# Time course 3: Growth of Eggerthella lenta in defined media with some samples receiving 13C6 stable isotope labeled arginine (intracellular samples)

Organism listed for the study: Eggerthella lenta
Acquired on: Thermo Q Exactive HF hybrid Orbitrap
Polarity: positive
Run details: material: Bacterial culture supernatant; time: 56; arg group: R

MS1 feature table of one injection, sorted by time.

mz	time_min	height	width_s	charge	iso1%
154.134	2.63	5.3e4	46	-	-
431.824	2.63	4.8e4	9	-	-
227.220	2.63	4.5e4	8	-	-
434.822	2.63	4.5e4	4	-	-
301.285	2.64	6.4e5	15	1	17
141.952	2.64	2.2e5	24	-	-
167.118	2.64	7.6e4	10	-	-
196.220	2.64	7.2e4	21	-	-
228.232	2.64	5.2e4	64	-	-
74.099	2.65	1.2e5	6	-	-
348.311	2.67	8.5e4	5	-	-
108.518	2.67	6.1e4	30	-	-
160.965	2.68	4.9e5	6	-	-
196.159	2.68	2.5e5	145	-	-
214.064	2.68	1.1e5	19	-	-
327.337	2.68	7.5e4	4	-	-
214.035	2.69	2.2e5	3	-	-
198.181	2.69	2.1e5	3	-	-
144.976	2.69	8.9e4	32	-	-
196.121	2.69	5.4e4	6	-	-
308.095	2.69	5.3e4	9	-	-
277.860	2.69	4.9e4	10	-	-
110.060	2.69	4.9e4	11	-	-
116.974	2.69	4.9e4	10	-	-
201.991	2.70	4.6e5	6	-	-
196.161	2.70	2.2e5	18	-	-
438.835	2.70	1.1e5	5	-	-
178.975	2.71	7.9e4	5	-	-
292.904	2.71	5.8e4	5	-	-
201.241	2.71	4.5e4	6	-	-
219.048	2.71	5.1e4	17	-	-
394.353	2.71	5.0e4	16	-	-
233.122	2.72	4.6e4	7	-	-
196.178	2.73	2.6e5	3	-	-
200.237	2.73	2.5e5	8	-	-
274.274	2.73	1.3e5	8	-	-
215.105	2.73	1.2e5	3	-	-
183.985	2.73	9.9e4	3	-	-
196.187	2.73	6.4e4	22	-	-
395.400	2.73	5.2e4	3	-	-
210.185	2.73	4.6e4	5	-	-
357.348	2.75	4.6e5	5	1	22
182.190	2.75	3.3e5	7	-	-
196.180	2.75	2.4e5	15	-	-
197.168	2.75	1.2e5	29	-	-
272.186	2.75	8.1e4	8	-	-
157.170	2.75	7.4e4	9	-	-
182.940	2.75	6.3e4	21	-	-
176.144	2.75	5.2e4	20	-	-
213.197	2.75	4.5e4	9	-	-
337.121	2.75	4.3e4	18	-	-
60.045	2.75	4.7e5	13	-	-
198.177	2.75	2.7e5	13	-	-
214.112	2.75	1.5e5	8	-	-
198.196	2.75	9.8e4	9	-	-
223.054	2.75	5.7e4	3	-	-
99.969	2.76	6.0e4	16	-	-
237.232	2.76	5.2e4	33	-	-
460.270	2.76	5.0e4	5	-	-
355.877	2.76	4.9e4	22	-	-
179.064	2.76	4.5e4	68	-	-
144.989	2.77	9.9e4	16	-	-
231.130	2.77	6.6e4	6	-	-
407.824	2.77	5.0e4	5	-	-
214.119	2.78	9.8e4	4	-	-
164.074	2.78	7.5e4	4	-	-
331.916	2.78	5.0e4	27	-	-
214.150	2.79	2.2e5	9	-	-
178.035	2.79	4.5e4	140	-	-
176.074	2.80	2.0e5	15	-	-
184.989	2.80	1.0e5	8	-	-
213.207	2.80	8.6e4	6	-	-
196.119	2.80	7.0e4	34	-	-
74.085	2.80	4.4e4	78	-	-
75.100	2.81	5.4e5	19	-	-
214.131	2.81	6.5e4	7	-	-
233.122	2.81	4.6e4	12	-	-
215.104	2.83	7.9e4	6	-	-
228.008	2.83	4.4e4	23	-	-
60.045	2.84	5.6e5	46	-	-
146.118	2.84	3.2e5	4	-	-
73.076	2.84	2.9e5	103	-	-
196.180	2.84	2.2e5	31	-	-
214.116	2.84	1.1e5	10	-	-
230.248	2.84	7.7e4	15	-	-
182.999	2.84	6.8e4	18	-	-
340.260	2.84	5.8e4	12	-	-
209.946	2.84	5.6e4	35	-	-
106.050	2.84	4.8e4	9	-	-
156.138	2.84	4.8e4	30	-	-
214.126	2.85	6.7e4	6	-	-
99.014	2.87	5.9e4	15	-	-
136.112	2.88	8.8e4	8	-	-
198.196	2.91	8.5e4	13	-	-
355.877	2.91	5.7e4	23	-	-
449.814	2.91	5.4e4	18	-	-
182.969	2.91	4.9e4	13	-	-
140.966	2.91	4.2e4	2	-	-
214.070	2.92	2.7e5	6	-	-
214.112	2.92	2.2e5	6	-	-
